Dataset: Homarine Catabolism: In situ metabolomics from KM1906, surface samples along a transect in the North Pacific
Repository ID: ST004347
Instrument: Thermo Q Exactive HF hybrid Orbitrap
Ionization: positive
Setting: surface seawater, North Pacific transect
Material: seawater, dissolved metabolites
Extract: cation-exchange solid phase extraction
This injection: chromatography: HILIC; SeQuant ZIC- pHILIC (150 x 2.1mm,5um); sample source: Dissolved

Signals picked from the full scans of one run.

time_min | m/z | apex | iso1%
18.05 | 662.769 | 1.6e4 | -
18.07 | 369.861 | 3.7e4 | -
18.07 | 354.994 | 2.4e4 | -
18.07 | 368.827 | 2.3e4 | -
18.07 | 227.605 | 1.9e4 | -
18.08 | 124.041 | 2.9e4 | -
18.08 | 344.808 | 2.1e4 | -
18.08 | 425.856 | 2.1e4 | -
18.08 | 562.810 | 1.7e4 | -
18.10 | 447.826 | 1.7e4 | -
18.10 | 412.817 | 1.6e4 | -
18.10 | 143.107 | 1.5e4 | -
18.10 | 73.077 | 1.5e4 | -
18.11 | 480.818 | 3.1e4 | -
18.11 | 94.046 | 1.8e4 | -
18.14 | 390.965 | 1.7e4 | -
18.18 | 391.961 | 6.0e4 | 30
18.19 | 141.051 | 7.1e4 | -
18.19 | 384.403 | 1.9e4 | -
18.21 | 397.916 | 2.5e4 | -
18.22 | 313.984 | 2.0e4 | -
18.22 | 482.837 | 1.9e4 | -
18.24 | 197.009 | 1.5e4 | -
18.24 | 300.977 | 1.5e4 | -
18.26 | 102.034 | 1.6e4 | -
18.27 | 228.105 | 1.6e4 | -
18.27 | 236.898 | 1.5e4 | -
18.29 | 238.898 | 1.5e4 | -
18.30 | 120.056 | 6.6e4 | -
18.30 | 91.042 | 4.5e4 | -
18.30 | 86.097 | 3.3e4 | -
18.30 | 77.039 | 3.1e4 | -
18.30 | 150.027 | 2.6e4 | -
18.30 | 73.040 | 2.2e4 | -
18.32 | 96.056 | 7.5e4 | -
18.32 | 137.057 | 5.3e4 | -
18.32 | 123.056 | 3.9e4 | -
18.32 | 69.046 | 3.7e4 | -
18.32 | 70.041 | 3.1e4 | -
18.32 | 135.067 | 1.9e4 | -
18.32 | 174.113 | 1.7e4 | -
18.32 | 127.062 | 1.6e4 | -
18.32 | 108.056 | 1.5e4 | -
18.33 | 125.038 | 4.4e4 | -
18.35 | 84.081 | 2.0e4 | -
18.35 | 99.075 | 1.6e4 | -
18.35 | 128.144 | 1.5e4 | -
18.37 | 113.060 | 1.8e4 | -
18.37 | 198.149 | 1.8e4 | -
18.37 | 131.163 | 1.6e4 | -
18.37 | 108.081 | 1.6e4 | -
18.38 | 408.801 | 5.3e4 | -
18.38 | 387.913 | 2.9e4 | -
18.38 | 442.815 | 2.7e4 | -
18.38 | 420.832 | 2.6e4 | -
18.38 | 430.783 | 2.3e4 | -
18.38 | 73.077 | 1.9e4 | -
18.38 | 213.078 | 1.8e4 | -
18.38 | 99.067 | 1.6e4 | -
18.38 | 144.081 | 1.5e4 | -
18.40 | 464.797 | 2.4e4 | -
18.40 | 484.837 | 2.2e4 | -
18.40 | 415.877 | 2.1e4 | -
18.40 | 101.080 | 2.0e4 | -
18.40 | 339.904 | 1.7e4 | -
18.40 | 365.931 | 1.6e4 | -
18.40 | 122.060 | 1.5e4 | -
18.41 | 399.846 | 2.1e4 | -
18.41 | 421.828 | 2.1e4 | -
18.41 | 416.874 | 1.6e4 | -
18.43 | 77.039 | 3.9e4 | -
18.43 | 142.004 | 3.5e4 | -
18.43 | 462.855 | 3.1e4 | -
18.43 | 186.149 | 1.9e4 | -
18.43 | 122.097 | 1.8e4 | -
18.43 | 380.811 | 1.7e4 | -
18.43 | 309.041 | 1.5e4 | -
18.44 | 141.051 | 6.3e4 | -
18.44 | 420.333 | 2.5e4 | -
18.44 | 496.873 | 1.5e4 | -
18.44 | 233.968 | 1.5e4 | -
18.46 | 261.144 | 1.8e4 | -
18.46 | 89.060 | 1.5e4 | -
18.47 | 175.119 | 3.3e4 | -
18.47 | 124.041 | 3.2e4 | -
18.47 | 140.082 | 2.9e4 | -
18.47 | 213.282 | 1.6e4 | -
18.47 | 166.050 | 1.5e4 | -
18.47 | 164.971 | 1.5e4 | -
18.49 | 171.102 | 1.6e4 | -
18.51 | 115.051 | 2.2e4 | -
18.51 | 186.186 | 1.9e4 | -
18.51 | 240.143 | 1.7e4 | -
18.51 | 159.149 | 1.6e4 | -
18.52 | 107.967 | 1.9e4 | -
18.52 | 188.948 | 1.8e4 | -
18.54 | 178.986 | 2.9e4 | -
18.54 | 198.185 | 1.8e4 | -
18.55 | 236.898 | 1.6e4 | -
18.57 | 482.837 | 1.6e4 | -
18.58 | 95.025 | 5.5e4 | -
18.60 | 127.087 | 1.7e4 | -
18.60 | 289.249 | 1.6e4 | -
18.60 | 172.116 | 1.6e4 | -
18.62 | 103.087 | 2.3e4 | -
18.62 | 143.049 | 1.6e4 | -
18.62 | 75.094 | 1.5e4 | -
18.63 | 210.930 | 1.7e4 | -
18.65 | 180.940 | 1.8e4 | -
18.66 | 214.984 | 2.2e4 | -
18.66 | 171.960 | 1.9e4 | -
18.66 | 82.014 | 1.8e4 | -
18.68 | 206.140 | 1.7e4 | -
18.69 | 159.158 | 1.7e4 | -
18.69 | 280.911 | 1.5e4 | -
18.73 | 362.929 | 1.5e4 | -
18.74 | 304.900 | 2.3e4 | -
18.74 | 97.065 | 2.3e4 | -
18.74 | 104.108 | 1.7e4 | -
18.74 | 261.121 | 1.5e4 | -
18.74 | 170.154 | 1.5e4 | -
18.77 | 469.939 | 2.3e4 | -
18.79 | 84.058 | 1.7e4 | -
18.80 | 354.994 | 1.9e4 | -
18.82 | 474.894 | 5.0e4 | 36
18.82 | 129.077 | 4.8e4 | -
18.82 | 77.039 | 4.0e4 | -
18.82 | 318.939 | 2.8e4 | -
18.82 | 313.984 | 1.8e4 | -
18.82 | 338.870 | 1.5e4 | -
18.82 | 412.889 | 1.5e4 | -
18.83 | 395.920 | 2.4e4 | -
18.83 | 479.863 | 2.1e4 | -
18.83 | 198.950 | 2.0e4 | -
18.83 | 131.163 | 1.8e4 | -
18.83 | 440.907 | 1.5e4 | -
18.85 | 136.950 | 7.3e4 | -
18.85 | 234.077 | 6.5e4 | -
18.87 | 188.948 | 1.6e4 | -
18.88 | 198.944 | 1.5e4 | -
18.90 | 382.877 | 3.7e4 | -
18.93 | 299.943 | 1.8e4 | -
18.93 | 195.122 | 1.6e4 | -
18.98 | 316.189 | 1.7e4 | -
18.98 | 172.116 | 1.6e4 | -
19.01 | 84.058 | 1.5e4 | -
19.02 | 207.018 | 2.3e4 | -
19.02 | 300.977 | 2.2e4 | -
19.02 | 457.880 | 2.0e4 | -
19.04 | 398.914 | 1.6e4 | -
19.04 | 213.160 | 1.5e4 | -
19.07 | 86.097 | 2.4e4 | -
19.07 | 97.051 | 1.8e4 | -
19.07 | 279.903 | 1.8e4 | -
19.07 | 211.097 | 1.7e4 | -
19.07 | 94.046 | 1.7e4 | -
19.07 | 111.081 | 1.6e4 | -
19.09 | 188.128 | 2.0e4 | -
19.09 | 98.061 | 1.7e4 | -
19.10 | 195.975 | 1.9e4 | -
19.10 | 89.060 | 1.7e4 | -
19.10 | 456.883 | 1.6e4 | -
19.10 | 210.197 | 1.6e4 | -
19.12 | 148.112 | 1.7e4 | -
19.12 | 125.082 | 1.6e4 | -
19.13 | 294.973 | 2.0e4 | -
19.13 | 108.081 | 2.0e4 | -
19.13 | 252.929 | 1.5e4 | -
19.15 | 165.068 | 2.2e4 | -
19.15 | 314.887 | 1.7e4 | -
19.15 | 171.102 | 1.5e4 | -
19.16 | 392.961 | 1.7e4 | -
19.18 | 208.935 | 4.1e4 | -
19.20 | 335.979 | 2.5e4 | -
19.21 | 124.041 | 4.2e4 | -
19.21 | 347.879 | 1.8e4 | -
19.23 | 186.953 | 3.7e4 | -
19.23 | 77.039 | 3.1e4 | -
19.23 | 292.909 | 1.9e4 | -
19.23 | 552.871 | 1.7e4 | -
19.23 | 480.859 | 1.6e4 | -
19.23 | 322.867 | 1.5e4 | -
19.23 | 183.102 | 1.5e4 | -
19.23 | 173.081 | 1.5e4 | -
19.24 | 140.959 | 5.6e4 | -
19.24 | 200.968 | 2.4e4 | -
19.24 | 193.002 | 2.2e4 | -
19.24 | 172.116 | 1.6e4 | -
19.26 | 185.117 | 1.5e4 | -
19.29 | 278.995 | 1.7e4 | -
19.32 | 353.936 | 1.6e4 | -
19.32 | 206.140 | 1.5e4 | -
19.34 | 139.988 | 2.9e4 | -
19.34 | 256.984 | 2.3e4 | -
19.34 | 298.902 | 2.0e4 | -
19.34 | 73.040 | 1.9e4 | -
19.34 | 334.090 | 1.7e4 | -
19.34 | 125.096 | 1.6e4 | -
19.34 | 421.874 | 1.5e4 | -
19.35 | 340.866 | 1.5e4 | -
19.37 | 315.921 | 3.3e4 | -
19.37 | 358.919 | 1.7e4 | -
19.37 | 456.883 | 1.7e4 | -
19.40 | 77.039 | 2.9e4 | -
19.43 | 115.076 | 1.6e4 | -
19.43 | 353.936 | 1.5e4 | -
19.45 | 157.029 | 4.1e4 | -
19.48 | 376.938 | 1.5e4 | -
19.49 | 335.945 | 1.6e4 | -
19.51 | 115.051 | 1.8e4 | -
19.53 | 239.932 | 2.5e4 | -
19.54 | 84.058 | 1.8e4 | -
19.56 | 94.046 | 1.8e4 | -
19.60 | 218.985 | 2.3e4 | -
19.60 | 227.605 | 1.5e4 | -
19.62 | 122.007 | 7.3e4 | -
19.62 | 482.837 | 1.9e4 | -
19.64 | 149.060 | 4.0e4 | -
19.64 | 440.907 | 1.5e4 | -
19.64 | 398.914 | 1.5e4 | -
19.65 | 136.950 | 6.9e4 | -
19.65 | 447.926 | 1.6e4 | -
19.67 | 163.033 | 2.5e4 | -
19.67 | 496.872 | 2.4e4 | -
19.68 | 275.928 | 3.0e4 | -
19.68 | 183.975 | 1.9e4 | -
19.68 | 182.165 | 1.7e4 | -
19.68 | 216.160 | 1.6e4 | -
19.68 | 462.147 | 1.5e4 | -
19.70 | 370.983 | 2.9e4 | -
19.70 | 195.122 | 1.6e4 | -
19.70 | 379.901 | 1.6e4 | -
19.72 | 187.127 | 1.7e4 | -
19.72 | 298.910 | 1.6e4 | -
19.73 | 380.859 | 1.8e4 | -
19.75 | 94.046 | 2.1e4 | -
19.76 | 151.097 | 1.8e4 | -
19.76 | 228.105 | 1.7e4 | -
19.76 | 419.894 | 1.6e4 | -
19.76 | 127.112 | 1.5e4 | -
19.78 | 197.009 | 2.1e4 | -
19.79 | 502.881 | 2.4e4 | -
19.81 | 478.866 | 3.4e4 | -
19.82 | 399.891 | 4.6e4 | -
19.82 | 77.039 | 3.7e4 | -
19.82 | 336.326 | 2.0e4 | -
19.84 | 86.097 | 1.8e4 | -
19.84 | 178.123 | 1.5e4 | -
19.86 | 85.052 | 4.1e4 | -
19.87 | 304.937 | 2.8e4 | -
19.87 | 101.080 | 1.8e4 | -
19.87 | 97.051 | 1.8e4 | -
19.87 | 212.165 | 1.7e4 | -
19.87 | 125.096 | 1.6e4 | -
19.89 | 375.938 | 6.7e4 | -
19.89 | 333.056 | 1.8e4 | -
19.89 | 143.049 | 1.7e4 | -
19.89 | 213.160 | 1.7e4 | -
19.89 | 456.883 | 1.7e4 | -
19.89 | 289.249 | 1.7e4 | -
19.89 | 148.112 | 1.5e4 | -
19.90 | 127.087 | 2.0e4 | -
19.90 | 174.113 | 1.8e4 | -
19.92 | 322.911 | 6.2e4 | -
19.92 | 195.975 | 1.7e4 | -
19.93 | 135.067 | 2.0e4 | -
19.93 | 352.922 | 1.7e4 | -
19.95 | 124.041 | 3.7e4 | -
19.95 | 240.143 | 1.9e4 | -
19.95 | 227.607 | 1.8e4 | -
19.97 | 127.076 | 1.6e4 | -
19.97 | 172.116 | 1.6e4 | -
19.98 | 217.950 | 3.3e4 | -
19.98 | 221.017 | 2.4e4 | -
19.98 | 186.149 | 1.8e4 | -
20.00 | 335.945 | 1.8e4 | -
20.00 | 257.968 | 1.7e4 | -
20.00 | 91.030 | 1.6e4 | -
20.00 | 73.040 | 1.5e4 | -
20.00 | 220.932 | 1.5e4 | -
20.01 | 72.045 | 1.8e4 | -
20.01 | 232.114 | 1.6e4 | -
20.01 | 202.109 | 1.6e4 | -
20.01 | 316.955 | 1.5e4 | -
20.03 | 180.940 | 2.1e4 | -
20.03 | 322.867 | 2.0e4 | -
20.03 | 185.117 | 1.7e4 | -
20.03 | 139.112 | 1.6e4 | -
20.04 | 70.041 | 1.7e4 | -
20.04 | 182.165 | 1.6e4 | -
20.06 | 188.942 | 1.7e4 | -
20.07 | 356.881 | 3.8e4 | -
20.07 | 255.116 | 1.6e4 | -
20.09 | 280.984 | 2.2e4 | -
20.12 | 211.097 | 1.9e4 | -
20.12 | 111.081 | 1.6e4 | -
20.14 | 492.324 | 1.9e4 | -
20.15 | 298.902 | 1.8e4 | -
20.15 | 75.094 | 1.5e4 | -
20.17 | 119.040 | 5.5e4 | -
20.17 | 125.096 | 2.1e4 | -
20.17 | 424.264 | 1.9e4 | -
20.18 | 294.952 | 4.6e4 | -
20.18 | 217.107 | 4.3e4 | -
20.18 | 209.154 | 1.9e4 | -
20.18 | 302.882 | 1.5e4 | -
20.20 | 223.097 | 5.7e4 | -
20.20 | 280.900 | 2.7e4 | -
20.20 | 164.971 | 2.4e4 | -
20.20 | 100.025 | 2.0e4 | -
20.20 | 177.977 | 1.5e4 | -
20.22 | 116.002 | 4.4e4 | -
20.22 | 142.939 | 2.8e4 | -
20.22 | 142.052 | 1.6e4 | -
20.22 | 188.128 | 1.5e4 | -
20.23 | 141.051 | 7.4e4 | -
20.23 | 152.128 | 2.5e4 | -
20.23 | 412.889 | 2.0e4 | -
20.23 | 210.930 | 1.8e4 | -
20.23 | 376.938 | 1.6e4 | -
20.25 | 218.937 | 7.1e4 | -
20.25 | 351.938 | 6.2e4 | -
20.25 | 346.983 | 3.1e4 | -
20.25 | 176.962 | 2.2e4 | -
20.25 | 279.903 | 1.6e4 | -
20.25 | 204.913 | 1.5e4 | -
20.26 | 373.946 | 2.6e4 | -
20.26 | 314.887 | 2.3e4 | -
20.26 | 166.050 | 1.9e4 | -
20.26 | 206.140 | 1.8e4 | -
20.26 | 236.909 | 1.6e4 | -
20.26 | 159.158 | 1.5e4 | -
20.26 | 279.915 | 1.5e4 | -
20.28 | 143.049 | 2.3e4 | -
20.29 | 98.061 | 1.8e4 | -
20.31 | 422.870 | 4.9e4 | -
20.31 | 273.960 | 3.1e4 | -
20.31 | 447.926 | 1.5e4 | -
20.32 | 344.893 | 2.6e4 | -
20.32 | 335.979 | 1.9e4 | -
20.32 | 379.901 | 1.9e4 | -
20.32 | 75.094 | 1.6e4 | -
20.32 | 140.126 | 1.6e4 | -
20.32 | 101.035 | 1.5e4 | -
20.34 | 77.039 | 3.9e4 | -
20.34 | 378.863 | 2.5e4 | -
20.34 | 198.944 | 1.8e4 | -
20.34 | 151.097 | 1.7e4 | -
20.34 | 424.865 | 1.6e4 | -
20.36 | 195.122 | 1.7e4 | -
20.37 | 311.945 | 2.6e4 | -
20.37 | 91.030 | 1.7e4 | -
20.37 | 171.102 | 1.5e4 | -
20.39 | 274.894 | 2.9e4 | -
20.39 | 482.837 | 1.8e4 | -
20.39 | 251.978 | 1.6e4 | -
20.40 | 274.994 | 2.2e4 | -
20.42 | 77.039 | 3.4e4 | -
20.45 | 156.138 | 1.8e4 | -
20.47 | 238.898 | 2.1e4 | -
20.47 | 202.144 | 1.5e4 | -
20.48 | 153.091 | 2.2e4 | -
20.48 | 352.922 | 1.6e4 | -
20.48 | 139.075 | 1.5e4 | -
20.51 | 230.175 | 1.7e4 | -
20.53 | 309.041 | 1.6e4 | -
20.53 | 185.154 | 1.5e4 | -
20.54 | 418.894 | 6.4e4 | -
20.54 | 198.906 | 1.7e4 | -
20.54 | 364.881 | 1.7e4 | -
20.58 | 279.159 | 6.8e4 | -
20.58 | 179.011 | 2.2e4 | -
20.58 | 105.034 | 1.9e4 | -
20.58 | 239.128 | 1.9e4 | -
20.58 | 159.157 | 1.8e4 | -
20.59 | 108.081 | 1.7e4 | -
20.59 | 84.058 | 1.7e4 | -
20.59 | 421.873 | 1.6e4 | -
20.59 | 189.114 | 1.5e4 | -
20.59 | 356.280 | 1.5e4 | -
20.61 | 96.056 | 5.3e4 | -
20.61 | 120.056 | 5.0e4 | -
20.61 | 105.043 | 4.8e4 | -
20.61 | 230.917 | 3.4e4 | -
20.61 | 453.881 | 3.0e4 | -
20.61 | 97.051 | 2.5e4 | -
20.61 | 70.041 | 2.4e4 | -
20.61 | 73.077 | 2.1e4 | -
20.61 | 127.087 | 2.1e4 | -
20.61 | 101.035 | 1.6e4 | -
20.62 | 85.052 | 4.9e4 | -
20.62 | 155.107 | 2.3e4 | -
20.62 | 234.134 | 2.1e4 | -
20.62 | 516.819 | 1.8e4 | -
20.62 | 266.915 | 1.7e4 | -
20.62 | 99.075 | 1.7e4 | -
20.62 | 148.112 | 1.6e4 | -
20.64 | 177.055 | 6.1e4 | -
20.64 | 378.901 | 4.9e4 | -
20.64 | 226.054 | 4.0e4 | -
